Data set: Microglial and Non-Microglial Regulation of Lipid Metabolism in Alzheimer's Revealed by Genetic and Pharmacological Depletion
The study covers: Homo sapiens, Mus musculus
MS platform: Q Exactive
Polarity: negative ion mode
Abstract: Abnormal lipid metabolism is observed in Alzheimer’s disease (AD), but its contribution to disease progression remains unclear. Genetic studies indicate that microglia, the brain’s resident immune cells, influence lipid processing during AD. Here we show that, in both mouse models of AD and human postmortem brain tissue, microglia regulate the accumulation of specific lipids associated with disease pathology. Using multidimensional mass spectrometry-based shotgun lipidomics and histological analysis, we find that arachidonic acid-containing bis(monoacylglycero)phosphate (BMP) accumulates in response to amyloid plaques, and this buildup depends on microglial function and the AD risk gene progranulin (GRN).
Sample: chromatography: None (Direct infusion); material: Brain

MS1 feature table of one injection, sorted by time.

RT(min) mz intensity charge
3.71 765.536 2.3e4 -
3.71 772.582 2.2e4 -
3.71 847.502 1.8e4 -
3.71 903.520 1.6e4 -
3.72 877.623 2.7e4 -
3.72 730.562 1.9e4 -
3.72 787.526 1.0e5 -
3.72 825.498 8.5e4 -
3.72 812.532 7.5e4 -
3.72 627.376 5.9e4 -
3.72 577.448 5.8e4 -
3.72 894.572 5.2e4 -
3.72 912.456 5.2e4 -
3.72 738.386 4.9e4 -
3.72 500.275 4.8e4 -
3.72 918.592 4.8e4 -
3.72 709.454 4.2e4 -
3.72 886.440 3.5e4 -
3.72 744.411 3.4e4 -
3.72 621.286 3.3e4 -
3.72 916.506 3.0e4 -
3.72 904.513 3.0e4 -
3.72 820.602 3.0e4 -
3.72 876.483 2.7e4 -
3.72 809.587 2.5e4 -
3.72 792.565 2.4e4 -
3.72 906.438 2.4e4 -
3.72 904.442 2.4e4 -
3.73 781.512 1.8e4 -
3.73 906.592 1.7e4 -
3.75 926.929 1.0e5 -
3.75 888.932 1.0e5 -
3.75 975.917 1.0e5 1
3.75 752.942 1.0e5 -
3.75 858.923 9.7e4 -
3.75 852.838 9.6e4 -
3.75 652.949 9.6e4 -
3.75 918.925 9.5e4 -
3.75 908.919 9.3e4 -
3.75 586.957 8.9e4 -
3.75 920.608 8.6e4 1
3.75 695.473 8.4e4 -
3.75 759.937 8.4e4 -
3.75 746.428 8.3e4 1
3.75 768.953 8.2e4 -
3.75 638.949 7.7e4 -
3.75 786.927 7.3e4 -
3.75 724.517 7.0e4 -
3.75 843.527 6.9e4 -
3.75 809.933 6.9e4 -
3.75 851.634 6.9e4 -
3.75 860.589 6.7e4 -
3.75 737.505 6.7e4 -
3.75 866.652 6.7e4 -
3.75 854.515 6.6e4 -
3.75 808.926 6.6e4 -
3.75 820.849 6.5e4 -
3.75 829.486 6.3e4 -
3.75 834.945 6.3e4 -
3.75 960.931 6.0e4 -
3.75 786.944 5.8e4 -
3.75 602.460 5.5e4 -
3.75 528.447 5.4e4 -
3.75 836.469 5.4e4 -
3.75 662.535 5.3e4 -
3.75 782.563 5.2e4 1
3.75 735.453 5.2e4 -
3.75 769.392 5.2e4 -
3.75 755.574 5.1e4 -
3.75 881.536 5.0e4 -
3.75 683.467 4.9e4 -
3.75 836.923 4.8e4 -
3.75 910.460 4.7e4 -
3.75 878.517 4.6e4 -
3.75 528.306 4.4e4 -
3.75 805.471 4.4e4 -
3.75 848.590 4.2e4 -
3.75 781.556 4.1e4 -
3.75 781.473 4.1e4 -
3.75 680.507 4.1e4 -
3.75 831.523 3.9e4 -
3.75 754.513 3.7e4 -
3.75 752.547 3.6e4 -
3.75 746.555 3.5e4 -
3.75 824.351 3.5e4 -
3.75 556.314 3.3e4 -
3.76 806.565 4.5e4 -
3.76 718.532 2.7e4 -
3.76 834.575 1.5e4 -
3.77 780.564 4.0e4 -
3.77 630.537 1.8e4 -
3.77 814.511 1.8e4 -
3.77 651.472 1.7e4 -
3.77 874.649 1.6e4 -
3.78 760.482 1.8e4 -
3.78 944.507 1.3e4 -
3.78 830.624 1.2e4 -
3.78 572.478 1.0e4 -
3.79 878.428 1.7e4 -
3.79 852.523 1.6e4 -
